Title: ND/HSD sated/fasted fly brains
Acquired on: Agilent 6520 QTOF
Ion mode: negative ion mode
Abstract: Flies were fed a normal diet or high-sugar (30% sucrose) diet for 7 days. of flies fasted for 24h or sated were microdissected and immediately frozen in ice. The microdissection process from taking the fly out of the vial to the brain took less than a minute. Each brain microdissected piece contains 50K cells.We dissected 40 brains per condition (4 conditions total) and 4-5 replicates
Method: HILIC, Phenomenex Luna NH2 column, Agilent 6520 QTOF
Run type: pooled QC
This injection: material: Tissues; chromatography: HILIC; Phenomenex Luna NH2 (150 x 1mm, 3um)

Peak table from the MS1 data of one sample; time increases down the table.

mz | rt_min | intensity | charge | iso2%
397.865 | 19.41 | 1.7e3 | - | -
534.808 | 19.41 | 1.5e3 | 1 | 41
306.076 | 19.41 | 1.4e3 | - | -
98.954 | 19.41 | 1.1e3 | - | -
176.983 | 19.41 | 1.0e3 | - | -
473.846 | 19.41 | 8.5e2 | - | -
197.958 | 19.41 | 8.0e2 | - | -
286.913 | 19.43 | 2.4e3 | - | -
208.935 | 19.43 | 2.3e3 | - | -
132.936 | 19.43 | 2.1e3 | - | -
145.015 | 19.43 | 2.0e3 | - | -
587.029 | 19.43 | 1.6e3 | - | -
412.307 | 19.43 | 1.6e3 | - | -
134.973 | 19.43 | 1.3e3 | - | -
340.931 | 19.43 | 1.3e3 | - | -
127.077 | 19.43 | 1.3e3 | - | -
691.976 | 19.43 | 1.0e3 | - | -
210.918 | 19.44 | 2.4e3 | - | -
176.046 | 19.44 | 1.8e3 | - | -
395.869 | 19.44 | 1.2e3 | - | -
233.042 | 19.44 | 8.6e2 | - | -
984.002 | 19.44 | 8.1e2 | - | -
192.904 | 19.46 | 1.5e3 | - | -
114.928 | 19.46 | 1.2e3 | - | -
122.968 | 19.46 | 8.7e2 | - | -
603.001 | 19.46 | 7.6e2 | - | -
561.976 | 19.48 | 1.9e3 | - | -
664.117 | 19.48 | 1.4e3 | - | -
657.965 | 19.48 | 1.4e3 | - | -
597.997 | 19.48 | 1.3e3 | - | -
259.922 | 19.48 | 8.4e2 | - | -
338.066 | 19.48 | 8.0e2 | - | -
1030.016 | 19.48 | 7.3e2 | - | -
390.866 | 19.49 | 2.0e3 | - | -
338.891 | 19.49 | 1.9e3 | 1 | -
784.149 | 19.49 | 1.8e3 | 1 | -
383.057 | 19.49 | 1.7e3 | - | -
399.028 | 19.49 | 1.0e3 | - | -
450.032 | 19.49 | 9.2e2 | - | -
476.830 | 19.49 | 8.9e2 | 1 | -
248.973 | 19.51 | 2.4e3 | - | -
708.136 | 19.51 | 2.0e3 | - | -
294.884 | 19.51 | 1.7e3 | - | -
481.030 | 19.51 | 1.2e3 | - | -
350.851 | 19.51 | 9.9e2 | - | -
408.873 | 19.51 | 9.6e2 | - | -
235.916 | 19.51 | 9.2e2 | - | -
638.147 | 19.51 | 7.9e2 | - | -
212.910 | 19.51 | 7.7e2 | - | -
363.079 | 19.51 | 7.3e2 | - | -
481.988 | 19.53 | 2.0e3 | - | -
134.048 | 19.53 | 2.0e3 | - | -
372.857 | 19.53 | 1.1e3 | - | -
210.999 | 19.53 | 9.2e2 | - | -
563.985 | 19.54 | 1.5e3 | - | -
512.082 | 19.56 | 1.3e3 | - | -
350.846 | 19.56 | 1.2e3 | - | -
389.050 | 19.56 | 7.9e2 | - | -
212.907 | 19.56 | 7.5e2 | - | -
296.872 | 19.58 | 1.3e3 | - | -
152.929 | 19.58 | 8.1e2 | - | -
171.141 | 19.58 | 8.0e2 | - | -
122.134 | 19.59 | 7.8e2 | - | -
143.012 | 19.59 | 7.3e2 | - | -
353.027 | 19.61 | 1.8e3 | - | -
294.894 | 19.61 | 1.1e3 | - | -
283.265 | 19.61 | 8.7e2 | - | -
202.975 | 19.63 | 1.5e3 | - | -
300.952 | 19.63 | 1.1e3 | - | -
276.897 | 19.64 | 1.5e3 | - | -
434.857 | 19.68 | 9.8e2 | - | -
210.916 | 19.68 | 7.2e2 | - | -
354.863 | 19.69 | 8.2e2 | - | -
514.781 | 19.69 | 8.2e2 | - | -
276.892 | 19.73 | 1.7e3 | - | -
372.842 | 19.73 | 1.3e3 | - | -
396.846 | 19.73 | 9.5e2 | - | -
354.854 | 19.74 | 1.1e3 | - | -
305.049 | 19.74 | 9.2e2 | - | -
329.028 | 19.74 | 8.9e2 | - | -
157.123 | 19.76 | 2.3e3 | - | -
305.044 | 19.76 | 8.2e2 | - | -
280.910 | 19.78 | 9.5e2 | - | -
428.854 | 19.79 | 9.9e2 | - | -
412.869 | 19.81 | 1.0e3 | - | -
158.933 | 19.81 | 8.2e2 | - | -
143.106 | 19.81 | 8.1e2 | - | -
214.892 | 19.83 | 1.3e3 | - | -
414.844 | 19.86 | 9.7e2 | - | -
171.138 | 19.86 | 9.2e2 | - | -
360.874 | 19.86 | 8.0e2 | - | -
238.903 | 19.86 | 8.0e2 | - | -
276.896 | 19.88 | 1.8e3 | - | -
291.031 | 19.88 | 1.4e3 | - | -
298.873 | 19.88 | 1.0e3 | - | -
318.876 | 19.88 | 7.8e2 | - | -
118.952 | 19.89 | 1.7e3 | - | -
292.085 | 19.89 | 7.7e2 | - | -
436.818 | 19.91 | 1.7e3 | - | -
470.819 | 19.91 | 8.3e2 | - | -
340.875 | 19.91 | 7.8e2 | - | -
548.811 | 19.91 | 7.3e2 | - | -
214.937 | 19.93 | 1.8e3 | - | -
358.882 | 19.93 | 1.5e3 | - | -
396.852 | 19.93 | 1.4e3 | - | -
572.761 | 19.93 | 1.3e3 | - | -
290.878 | 19.93 | 9.8e2 | - | -
492.789 | 19.93 | 7.8e2 | - | -
318.871 | 19.93 | 7.3e2 | - | -
514.781 | 19.94 | 1.5e3 | - | -
152.931 | 19.94 | 1.3e3 | - | -
297.872 | 19.94 | 8.6e2 | - | -
472.819 | 19.94 | 7.6e2 | - | -
256.898 | 19.96 | 2.8e3 | - | -
332.886 | 19.98 | 1.6e3 | - | -
358.876 | 19.98 | 1.2e3 | - | -
210.912 | 19.98 | 9.5e2 | - | -
394.844 | 19.99 | 2.4e3 | 1 | -
452.819 | 19.99 | 1.8e3 | - | -
316.877 | 19.99 | 1.7e3 | - | -
454.820 | 19.99 | 1.4e3 | - | -
138.934 | 19.99 | 1.2e3 | - | -
590.767 | 19.99 | 8.8e2 | - | -
339.885 | 19.99 | 8.5e2 | - | -
564.829 | 19.99 | 8.4e2 | - | -
574.763 | 19.99 | 8.4e2 | - | -
214.929 | 20.01 | 2.0e3 | - | -
315.881 | 20.01 | 1.1e3 | - | -
510.801 | 20.01 | 1.1e3 | - | -
260.910 | 20.01 | 1.1e3 | - | -
278.919 | 20.03 | 1.7e3 | - | -
494.782 | 20.03 | 1.6e3 | - | -
253.923 | 20.03 | 1.4e3 | - | -
400.847 | 20.03 | 1.2e3 | - | -
408.877 | 20.04 | 2.6e3 | 1 | 33
350.847 | 20.04 | 1.5e3 | - | -
340.883 | 20.04 | 1.2e3 | - | -
470.832 | 20.04 | 1.1e3 | - | -
528.813 | 20.04 | 8.7e2 | - | -
196.929 | 20.06 | 2.5e3 | - | -
354.851 | 20.06 | 2.5e3 | - | -
295.881 | 20.06 | 1.4e3 | - | -
536.801 | 20.06 | 1.2e3 | - | -
546.821 | 20.06 | 9.0e2 | - | -
230.913 | 20.06 | 8.1e2 | - | -
398.855 | 20.08 | 2.7e3 | 1 | -
432.824 | 20.08 | 2.3e3 | - | -
450.835 | 20.08 | 2.3e3 | 1 | -
376.845 | 20.08 | 1.6e3 | - | -
554.805 | 20.08 | 1.3e3 | 1 | -
475.835 | 20.08 | 9.8e2 | - | -
504.864 | 20.08 | 9.1e2 | - | -
348.906 | 20.08 | 9.0e2 | - | -
134.926 | 20.08 | 9.0e2 | - | -
174.046 | 20.08 | 7.9e2 | - | -
520.834 | 20.08 | 7.2e2 | - | -
313.889 | 20.09 | 2.6e3 | - | -
468.844 | 20.09 | 2.0e3 | - | -
396.859 | 20.09 | 1.9e3 | - | -
486.855 | 20.09 | 1.7e3 | 1 | 34
274.894 | 20.09 | 1.5e3 | - | -
335.894 | 20.09 | 9.4e2 | - | -
469.841 | 20.09 | 7.5e2 | - | -
458.824 | 20.09 | 7.3e2 | - | -
310.897 | 20.11 | 1.2e3 | 1 | -
212.905 | 20.11 | 9.7e2 | - | -
236.024 | 20.16 | 2.1e3 | - | -
112.938 | 20.18 | 1.5e3 | - | -
284.977 | 20.18 | 1.2e3 | - | -
202.974 | 20.19 | 1.6e3 | - | -
256.896 | 20.21 | 1.5e3 | - | -
132.936 | 20.24 | 2.0e3 | - | -
996.011 | 20.24 | 1.3e3 | - | -
354.042 | 20.24 | 1.1e3 | - | -
388.029 | 20.24 | 1.0e3 | - | -
160.883 | 20.24 | 8.8e2 | - | -
604.070 | 20.24 | 8.6e2 | - | -
257.925 | 20.29 | 1.2e3 | - | -
554.121 | 20.31 | 7.7e2 | - | -
329.031 | 20.33 | 9.6e2 | - | -
171.137 | 20.33 | 9.2e2 | - | -
272.087 | 20.33 | 7.8e2 | - | -
614.142 | 20.34 | 9.7e2 | 1 | -
330.901 | 20.36 | 2.5e3 | - | -
236.911 | 20.36 | 9.9e2 | - | -
1030.006 | 20.36 | 7.6e2 | - | -
275.882 | 20.36 | 7.3e2 | - | -
649.099 | 20.38 | 2.7e3 | 1 | 27
306.076 | 20.38 | 2.5e3 | - | -
671.084 | 20.38 | 9.8e2 | - | -
611.360 | 20.38 | 8.0e2 | - | -
351.859 | 20.39 | 1.3e3 | - | -
176.977 | 20.39 | 1.1e3 | - | -
374.856 | 20.39 | 8.5e2 | - | -
296.877 | 20.39 | 7.9e2 | - | -
353.861 | 20.39 | 7.4e2 | - | -
176.895 | 20.41 | 2.7e3 | - | -
248.972 | 20.41 | 2.1e3 | - | -
176.933 | 20.41 | 1.9e3 | - | -
428.837 | 20.41 | 1.8e3 | 1 | 62
